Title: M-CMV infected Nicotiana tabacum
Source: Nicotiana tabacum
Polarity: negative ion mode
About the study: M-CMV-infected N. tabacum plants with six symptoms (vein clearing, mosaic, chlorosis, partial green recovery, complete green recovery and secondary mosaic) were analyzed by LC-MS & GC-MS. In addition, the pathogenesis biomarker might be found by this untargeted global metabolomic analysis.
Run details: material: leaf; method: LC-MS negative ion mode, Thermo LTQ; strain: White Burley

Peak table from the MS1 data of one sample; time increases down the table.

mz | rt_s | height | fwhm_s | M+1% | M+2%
615.4 | 308 | 9.8e2 | 5 | - | -
711.5 | 308 | 9.8e2 | 9 | - | -
679.6 | 308 | 9.2e2 | 2 | - | -
804.6 | 308 | 8.9e2 | 9 | - | -
556.5 | 308 | 8.1e2 | 6 | - | -
874.3 | 308 | 7.3e2 | 6 | - | -
624.4 | 308 | 6.9e2 | 4 | - | -
488.5 | 308 | 6.8e2 | 9 | - | -
261.3 | 308 | 6.0e2 | 3 | - | -
140.3 | 308 | 5.1e2 | 5 | - | -
342.3 | 309 | 2.2e3 | 2 | - | -
377.3 | 309 | 1.6e3 | 13 | - | -
306.4 | 309 | 1.1e3 | 5 | - | -
518.4 | 309 | 9.1e2 | 6 | - | -
666.5 | 309 | 7.0e2 | 11 | - | -
443.3 | 310 | 2.2e3 | 3 | - | -
643.4 | 310 | 2.0e3 | 3 | - | -
669.9 | 310 | 1.8e3 | 3 | - | -
400.4 | 310 | 1.5e3 | 11 | - | -
653.0 | 310 | 1.4e3 | 3 | - | -
883.3 | 310 | 1.3e3 | 7 | - | -
370.7 | 310 | 7.7e2 | 4 | - | -
240.3 | 310 | 6.9e2 | 5 | - | -
300.3 | 310 | 6.3e2 | 5 | - | -
528.4 | 310 | 6.1e2 | 4 | - | -
930.9 | 310 | 1.9e3 | 5 | - | -
912.7 | 310 | 1.2e3 | 6 | - | -
386.3 | 310 | 9.4e2 | 12 | - | -
550.5 | 310 | 8.9e2 | 4 | - | -
478.5 | 310 | 8.5e2 | 5 | - | -
244.2 | 310 | 7.5e2 | 13 | - | -
597.6 | 310 | 6.8e2 | 3 | - | -
381.4 | 310 | 4.1e3 | 4 | 41 | -
952.1 | 310 | 2.7e3 | 2 | - | -
867.4 | 310 | 9.4e2 | 3 | - | -
388.4 | 310 | 8.0e2 | 6 | - | -
539.4 | 310 | 7.2e2 | 19 | - | -
268.3 | 311 | 2.5e3 | 2 | - | -
348.4 | 311 | 1.3e3 | 16 | - | -
364.5 | 311 | 1.0e3 | 18 | - | -
689.4 | 311 | 9.6e2 | 5 | - | -
222.2 | 311 | 8.7e2 | 10 | - | -
832.5 | 311 | 8.7e2 | 4 | - | -
259.3 | 311 | 7.0e2 | 9 | - | -
525.3 | 311 | 6.8e2 | 6 | - | -
461.4 | 311 | 4.8e3 | 2 | 48 | -
301.3 | 311 | 3.5e3 | 4 | - | -
463.5 | 311 | 2.2e3 | 2 | - | -
94.1 | 311 | 1.8e3 | 212 | - | -
896.2 | 311 | 1.7e3 | 4 | - | -
629.5 | 311 | 1.6e3 | 17 | - | -
363.3 | 311 | 1.3e3 | 14 | - | -
487.4 | 311 | 1.1e3 | 4 | - | -
212.2 | 311 | 1.0e3 | 11 | - | -
230.1 | 311 | 8.6e2 | 8 | - | -
613.5 | 311 | 8.2e2 | 4 | - | -
264.4 | 312 | 4.6e3 | 2 | - | -
372.7 | 312 | 1.1e3 | 3 | - | -
676.5 | 312 | 9.2e2 | 3 | - | -
261.3 | 312 | 8.0e2 | 5 | - | -
412.4 | 312 | 3.4e3 | 6 | - | -
921.5 | 312 | 2.4e3 | 4 | 35 | -
290.3 | 312 | 2.3e3 | 3 | - | -
444.3 | 312 | 2.1e3 | 2 | - | -
695.5 | 312 | 1.9e3 | 4 | 59 | -
793.6 | 312 | 1.9e3 | 14 | - | -
454.6 | 312 | 1.8e3 | 2 | - | -
761.4 | 312 | 1.7e3 | 9 | 36 | -
458.9 | 312 | 1.7e3 | 2 | - | -
513.0 | 312 | 1.4e3 | 2 | - | -
856.3 | 312 | 1.3e3 | 4 | - | -
631.5 | 312 | 9.8e2 | 17 | - | -
258.5 | 312 | 8.4e2 | 4 | - | -
672.7 | 312 | 8.1e2 | 2 | - | -
880.5 | 312 | 6.2e2 | 6 | - | -
193.3 | 313 | 4.9e3 | 2 | - | -
691.3 | 313 | 3.9e3 | 2 | 58 | 24
415.3 | 313 | 3.3e3 | 6 | - | -
930.1 | 313 | 3.2e3 | 10 | - | -
460.4 | 313 | 2.5e3 | 2 | - | -
581.4 | 313 | 1.8e3 | 2 | - | -
394.4 | 313 | 1.6e3 | 3 | - | -
489.4 | 313 | 1.6e3 | 13 | - | -
757.2 | 313 | 1.5e3 | 1 | - | -
402.3 | 313 | 1.4e3 | 5 | - | -
950.7 | 313 | 9.8e2 | 4 | - | -
471.4 | 313 | 9.8e2 | 14 | - | -
739.5 | 313 | 9.7e2 | 3 | - | -
523.5 | 313 | 9.4e2 | 7 | - | -
487.6 | 313 | 7.9e2 | 4 | - | -
765.6 | 313 | 7.7e2 | 14 | - | -
605.6 | 313 | 7.4e2 | 12 | - | -
369.4 | 313 | 2.9e3 | 3 | - | -
451.5 | 313 | 2.0e3 | 3 | - | -
391.3 | 313 | 1.7e3 | 2 | - | -
370.4 | 313 | 1.7e3 | 12 | - | -
392.6 | 313 | 1.5e3 | 4 | - | -
376.4 | 313 | 1.5e3 | 10 | - | -
111.1 | 313 | 1.3e3 | 4 | - | -
715.6 | 313 | 1.1e3 | 3 | 72 | -
567.4 | 313 | 9.6e2 | 4 | - | -
943.8 | 313 | 9.3e2 | 5 | - | -
897.5 | 313 | 7.1e2 | 8 | - | -
221.3 | 314 | 3.7e3 | 2 | - | -
709.5 | 314 | 3.6e3 | 2 | - | -
223.3 | 314 | 3.1e3 | 2 | - | -
815.8 | 314 | 1.7e3 | 8 | - | -
116.1 | 314 | 1.4e3 | 80 | - | -
639.0 | 314 | 1.3e3 | 4 | - | -
952.0 | 314 | 1.1e3 | 3 | - | -
911.2 | 314 | 9.3e2 | 5 | - | -
224.2 | 314 | 9.1e2 | 10 | - | -
850.4 | 314 | 7.5e2 | 5 | - | -
270.4 | 314 | 4.6e3 | 2 | - | -
683.5 | 314 | 3.9e3 | 4 | 57 | -
643.1 | 314 | 3.9e3 | 2 | - | -
953.1 | 314 | 1.7e3 | 6 | 67 | -
379.3 | 314 | 1.4e3 | 11 | - | -
959.3 | 314 | 1.1e3 | 7 | - | -
844.3 | 314 | 1.0e3 | 2 | - | -
442.4 | 314 | 9.4e2 | 4 | - | -
824.6 | 314 | 7.9e2 | 3 | - | -
738.6 | 314 | 7.3e2 | 5 | - | -
330.4 | 315 | 2.7e3 | 4 | - | -
939.3 | 315 | 2.1e3 | 3 | - | -
602.6 | 315 | 1.1e3 | 3 | - | -
726.9 | 315 | 1.1e3 | 3 | - | -
603.6 | 315 | 8.4e2 | 17 | - | -
630.6 | 315 | 7.5e2 | 12 | - | -
399.2 | 315 | 4.2e3 | 3 | - | -
698.7 | 315 | 2.0e3 | 5 | - | -
721.5 | 315 | 1.1e3 | 7 | - | -
675.2 | 316 | 2.8e3 | 9 | - | -
529.4 | 316 | 2.5e3 | 2 | 43 | -
651.6 | 316 | 2.1e3 | 5 | - | -
591.1 | 316 | 2.0e3 | 3 | - | -
818.7 | 316 | 1.6e3 | 7 | - | -
677.4 | 316 | 1.6e3 | 4 | - | -
681.7 | 316 | 1.6e3 | 6 | - | -
390.5 | 316 | 1.6e3 | 2 | - | -
867.4 | 316 | 1.5e3 | 3 | - | -
713.5 | 316 | 1.4e3 | 7 | - | -
909.5 | 316 | 7.0e2 | 3 | - | -
355.3 | 316 | 4.5e3 | 4 | - | -
358.4 | 316 | 3.7e3 | 5 | - | -
383.3 | 316 | 3.3e3 | 5 | - | -
429.2 | 316 | 2.0e3 | 6 | - | -
858.7 | 316 | 1.8e3 | 4 | - | -
421.5 | 316 | 1.5e3 | 3 | - | -
822.4 | 316 | 1.2e3 | 6 | - | -
340.5 | 316 | 1.1e3 | 3 | - | -
384.6 | 317 | 3.3e3 | 3 | - | -
393.4 | 317 | 2.5e3 | 3 | - | -
843.6 | 317 | 1.7e3 | 4 | - | -
362.6 | 317 | 1.5e3 | 5 | - | -
647.6 | 317 | 1.4e3 | 12 | - | -
420.5 | 317 | 1.1e3 | 3 | - | -
488.6 | 317 | 1.0e3 | 8 | - | -
274.3 | 317 | 1.0e3 | 4 | - | -
555.6 | 317 | 8.0e2 | 9 | - | -
515.4 | 317 | 7.9e2 | 10 | - | -
388.4 | 317 | 7.8e2 | 4 | - | -
777.7 | 317 | 6.8e2 | 4 | - | -
971.8 | 317 | 6.0e2 | 4 | - | -
711.6 | 317 | 4.1e3 | 3 | - | -
509.2 | 317 | 3.1e3 | 1 | - | -
497.3 | 317 | 2.1e3 | 2 | - | -
610.7 | 317 | 1.8e3 | 4 | 64 | -
779.6 | 317 | 1.7e3 | 10 | - | -
467.5 | 317 | 1.4e3 | 13 | - | -
880.1 | 317 | 1.1e3 | 3 | - | -
438.6 | 317 | 1.1e3 | 6 | - | -
468.4 | 317 | 8.4e2 | 6 | - | -
349.3 | 318 | 3.7e3 | 2 | - | -
233.3 | 318 | 3.2e3 | 2 | - | -
725.6 | 318 | 3.2e3 | 3 | 44 | -
365.4 | 318 | 3.1e3 | 3 | 33 | -
961.8 | 318 | 1.9e3 | 2 | - | -
820.4 | 318 | 1.6e3 | 4 | - | -
612.7 | 318 | 1.2e3 | 2 | - | -
585.5 | 318 | 1.0e3 | 7 | - | -
609.5 | 318 | 9.6e2 | 9 | - | -
754.7 | 318 | 8.6e2 | 3 | - | -
461.6 | 318 | 7.2e2 | 4 | - | -
657.4 | 318 | 2.2e3 | 2 | - | -
306.4 | 318 | 1.7e3 | 6 | - | -
354.6 | 318 | 1.6e3 | 9 | - | -
739.7 | 318 | 1.5e3 | 3 | - | -
773.1 | 318 | 1.2e3 | 3 | - | -
410.6 | 318 | 9.0e2 | 4 | - | -
440.6 | 318 | 8.6e2 | 9 | - | -
398.4 | 318 | 4.6e3 | 3 | - | -
933.0 | 318 | 4.5e3 | 2 | - | -
225.3 | 318 | 4.1e3 | 3 | - | -
883.3 | 318 | 3.3e3 | 7 | - | -
352.4 | 318 | 3.3e3 | 2 | - | -
694.8 | 318 | 2.9e3 | 3 | - | -
673.4 | 318 | 2.7e3 | 3 | - | -
525.5 | 318 | 2.0e3 | 4 | - | -
741.7 | 318 | 1.9e3 | 3 | - | -
953.4 | 318 | 1.7e3 | 5 | - | -
794.5 | 318 | 1.6e3 | 11 | - | -
797.6 | 318 | 1.6e3 | 7 | - | -
535.6 | 318 | 1.3e3 | 7 | - | -
625.3 | 318 | 1.3e3 | 8 | - | -
563.5 | 318 | 1.3e3 | 5 | - | -
397.3 | 319 | 3.8e3 | 5 | - | -
237.4 | 319 | 3.7e3 | 3 | - | -
144.3 | 319 | 3.1e3 | 15 | - | -
805.4 | 319 | 2.8e3 | 14 | - | -
949.2 | 319 | 2.7e3 | 3 | - | -
765.5 | 319 | 1.8e3 | 3 | - | -
182.2 | 319 | 1.6e3 | 6 | - | -
951.4 | 319 | 1.5e3 | 2 | - | -
174.1 | 319 | 1.0e3 | 5 | - | -
857.6 | 319 | 6.8e2 | 3 | - | -
291.4 | 319 | 4.6e3 | 4 | - | -
259.2 | 319 | 4.0e3 | 4 | - | -
427.3 | 319 | 3.7e3 | 3 | - | -
284.4 | 319 | 3.2e3 | 21 | - | -
428.3 | 319 | 2.7e3 | 3 | - | -
887.2 | 319 | 2.2e3 | 8 | - | -
998.6 | 319 | 2.0e3 | 2 | - | -
480.7 | 319 | 2.0e3 | 6 | - | -
426.6 | 319 | 1.9e3 | 4 | - | -
546.5 | 319 | 1.1e3 | 9 | - | -
853.5 | 319 | 1.0e3 | 2 | - | -
763.6 | 319 | 8.1e2 | 5 | - | -
361.4 | 320 | 2.6e3 | 3 | - | -
819.2 | 320 | 2.2e3 | 3 | - | -
305.4 | 320 | 1.9e3 | 3 | - | -
471.4 | 320 | 1.5e3 | 7 | - | -
584.3 | 320 | 1.3e3 | 4 | - | -
250.4 | 320 | 5.0e3 | 5 | - | -
539.6 | 320 | 3.1e3 | 3 | - | -
292.4 | 320 | 3.0e3 | 6 | - | -
631.4 | 320 | 2.5e3 | 3 | - | -
282.4 | 320 | 2.4e3 | 16 | - | -
226.3 | 320 | 2.3e3 | 4 | - | -
863.2 | 320 | 2.1e3 | 11 | - | -
439.5 | 320 | 1.7e3 | 12 | - | -
953.8 | 320 | 1.6e3 | 6 | - | -
731.0 | 320 | 1.4e3 | 4 | - | -
839.6 | 320 | 1.4e3 | 7 | - | -
867.6 | 320 | 1.3e3 | 3 | - | -
787.5 | 320 | 9.6e2 | 3 | - | -
323.4 | 321 | 4.9e3 | 4 | 37 | -
372.4 | 321 | 4.8e3 | 4 | - | -
820.1 | 321 | 3.6e3 | 3 | - | -
541.6 | 321 | 3.5e3 | 3 | - | -
413.2 | 321 | 3.4e3 | 5 | - | -
457.5 | 321 | 2.9e3 | 3 | - | -
263.3 | 321 | 2.5e3 | 3 | - | -
676.4 | 321 | 2.5e3 | 5 | - | -
458.5 | 321 | 2.4e3 | 2 | - | -
491.4 | 321 | 2.0e3 | 3 | - | -
528.6 | 321 | 1.4e3 | 5 | - | -
435.5 | 321 | 1.4e3 | 2 | - | -
382.5 | 321 | 1.3e3 | 4 | - | -
696.0 | 321 | 1.3e3 | 4 | - | -
672.6 | 321 | 1.2e3 | 6 | - | -
850.4 | 321 | 1.1e3 | 4 | - | -
555.6 | 321 | 1.1e3 | 5 | - | -
465.5 | 321 | 1.1e3 | 4 | - | -
897.0 | 321 | 8.5e2 | 5 | - | -
371.3 | 321 | 3.6e3 | 3 | - | -
989.6 | 321 | 2.4e3 | 3 | - | -
111.2 | 321 | 2.0e3 | 4 | - | -
474.5 | 321 | 1.9e3 | 7 | - | -
628.9 | 321 | 1.8e3 | 3 | - | -
757.8 | 321 | 1.7e3 | 2 | - | -
394.4 | 321 | 1.5e3 | 2 | - | -
392.4 | 321 | 1.4e3 | 7 | - | -
574.5 | 321 | 9.8e2 | 6 | - | -
967.8 | 321 | 9.1e2 | 5 | - | -
395.1 | 322 | 4.3e3 | 2 | - | -
411.5 | 322 | 2.8e3 | 4 | - | -
758.9 | 322 | 2.8e3 | 3 | - | -
858.6 | 322 | 2.7e3 | 7 | - | -
674.7 | 322 | 2.5e3 | 6 | - | -
328.6 | 322 | 2.4e3 | 4 | - | -
863.8 | 322 | 1.1e3 | 3 | - | -
955.5 | 322 | 8.6e2 | 3 | - | -
685.6 | 322 | 3.9e3 | 2 | 46 | -
275.3 | 322 | 3.6e3 | 2 | - | -
682.7 | 322 | 2.1e3 | 9 | - | -
911.4 | 322 | 1.9e3 | 8 | - | -
434.5 | 322 | 1.4e3 | 4 | - | -
231.3 | 322 | 9.8e2 | 2 | - | -
320.5 | 323 | 4.4e3 | 2 | - | -
650.3 | 323 | 4.3e3 | 2 | - | -
360.5 | 323 | 4.1e3 | 14 | - | -
724.6 | 323 | 3.0e3 | 4 | - | -
721.5 | 323 | 2.9e3 | 2 | - | -
391.3 | 323 | 2.0e3 | 7 | - | -
804.3 | 323 | 1.7e3 | 2 | - | -
888.4 | 323 | 1.7e3 | 11 | - | -
316.4 | 323 | 1.6e3 | 3 | - | -
501.4 | 323 | 1.1e3 | 10 | - | -
514.8 | 323 | 1.1e3 | 3 | - | -
851.5 | 323 | 1.0e3 | 5 | - | -
538.6 | 323 | 9.6e2 | 3 | - | -
813.6 | 323 | 4.5e3 | 4 | 53 | -
587.5 | 323 | 4.5e3 | 2 | - | -
771.7 | 323 | 4.2e3 | 3 | - | -
648.5 | 323 | 3.9e3 | 2 | - | -
239.3 | 323 | 3.2e3 | 2 | - | -
698.6 | 323 | 2.9e3 | 2 | - | -
896.3 | 323 | 2.7e3 | 2 | - | -
338.4 | 323 | 2.7e3 | 2 | - | -
780.6 | 323 | 1.8e3 | 11 | - | -
767.6 | 323 | 1.7e3 | 4 | - | -
416.4 | 323 | 1.7e3 | 10 | - | -
769.3 | 323 | 1.6e3 | 3 | - | -
523.5 | 323 | 1.3e3 | 6 | - | -
907.5 | 323 | 1.1e3 | 4 | - | -
599.5 | 323 | 3.1e3 | 5 | - | -
844.3 | 323 | 2.9e3 | 6 | - | -
420.6 | 323 | 2.6e3 | 5 | - | -
841.6 | 323 | 2.4e3 | 4 | 80 | -
172.4 | 323 | 2.1e3 | 5 | - | -
857.4 | 323 | 1.7e3 | 7 | - | -
755.7 | 323 | 1.5e3 | 7 | - | -
625.5 | 323 | 8.7e2 | 3 | - | -
869.5 | 324 | 4.9e3 | 4 | - | -
815.9 | 324 | 3.7e3 | 11 | - | -
909.4 | 324 | 2.6e3 | 4 | - | -
573.3 | 324 | 2.3e3 | 9 | - | -
916.4 | 324 | 2.1e3 | 8 | - | -
779.9 | 324 | 1.9e3 | 4 | - | -
880.4 | 324 | 1.3e3 | 3 | - | -
440.5 | 324 | 1.3e3 | 2 | - | -
865.5 | 324 | 1.1e3 | 4 | - | -
527.6 | 324 | 4.2e3 | 7 | - | -
541.5 | 324 | 2.5e3 | 4 | - | -
376.3 | 324 | 2.3e3 | 12 | - | -
821.9 | 324 | 1.8e3 | 4 | - | -
609.4 | 325 | 4.2e3 | 1 | - | -
723.7 | 325 | 3.9e3 | 4 | - | -
722.8 | 325 | 2.6e3 | 3 | - | -
930.3 | 325 | 2.4e3 | 3 | - | -
369.3 | 325 | 1.6e3 | 2 | - | -
351.4 | 325 | 4.6e3 | 4 | - | -
520.4 | 325 | 4.5e3 | 3 | - | -
667.6 | 325 | 4.0e3 | 4 | - | -
180.1 | 325 | 3.2e3 | 110 | - | -
639.8 | 325 | 2.8e3 | 3 | - | -
401.3 | 325 | 2.3e3 | 2 | - | -
731.1 | 325 | 2.1e3 | 4 | - | -
728.7 | 325 | 1.9e3 | 5 | - | -
153.1 | 325 | 1.7e3 | 12 | - | -
737.7 | 325 | 1.7e3 | 3 | - | -
811.2 | 325 | 1.5e3 | 3 | - | -
363.5 | 325 | 1.2e3 | 2 | - | -
304.3 | 325 | 1.1e3 | 5 | - | -
816.5 | 325 | 4.0e3 | 8 | - | -
849.4 | 325 | 2.6e3 | 23 | - | -
542.6 | 325 | 1.0e3 | 7 | - | -
889.4 | 325 | 9.7e2 | 3 | - | -
430.6 | 325 | 8.9e2 | 4 | - | -
476.6 | 326 | 5.0e3 | 2 | - | -
529.6 | 326 | 4.0e3 | 3 | - | -
286.5 | 326 | 3.9e3 | 2 | - | -
744.8 | 326 | 2.8e3 | 7 | - | -
177.1 | 326 | 2.4e3 | 7 | - | -
579.5 | 326 | 2.1e3 | 3 | - | -
726.7 | 326 | 1.6e3 | 4 | - | -
305.3 | 326 | 1.5e3 | 3 | - | -
451.5 | 326 | 9.3e2 | 2 | - | -
511.5 | 326 | 3.4e3 | 2 | - | -
652.9 | 326 | 3.0e3 | 4 | - | -
335.5 | 326 | 2.4e3 | 4 | - | -
412.7 | 326 | 1.9e3 | 4 | - | -
804.0 | 326 | 1.3e3 | 4 | - | -
742.7 | 326 | 1.3e3 | 4 | - | -
985.5 | 326 | 8.1e2 | 4 | - | -
399.2 | 327 | 4.6e3 | 2 | - | -
691.6 | 327 | 3.1e3 | 4 | - | -
634.5 | 327 | 2.9e3 | 3 | - | -
458.6 | 327 | 2.5e3 | 3 | - | -
320.7 | 327 | 2.4e3 | 4 | - | -
336.5 | 327 | 1.7e3 | 6 | - | -
894.1 | 327 | 1.6e3 | 4 | - | -
967.8 | 327 | 1.4e3 | 5 | - | -
995.7 | 327 | 1.3e3 | 4 | - | -
703.6 | 327 | 1.3e3 | 3 | - | -
580.6 | 327 | 2.8e3 | 3 | - | -
456.5 | 327 | 2.5e3 | 4 | - | -
818.8 | 327 | 1.9e3 | 3 | - | -
429.2 | 327 | 1.8e3 | 3 | - | -
877.7 | 327 | 1.2e3 | 2 | - | -
841.4 | 327 | 1.1e3 | 4 | - | -
455.3 | 328 | 4.1e3 | 2 | - | -
397.9 | 328 | 3.7e3 | 6 | - | -
809.6 | 328 | 2.4e3 | 7 | 83 | -
380.6 | 328 | 1.8e3 | 2 | - | -
770.7 | 328 | 1.8e3 | 16 | - | -
881.7 | 328 | 1.7e3 | 4 | - | -
565.6 | 328 | 1.3e3 | 3 | - | -
407.4 | 328 | 3.6e3 | 6 | - | -
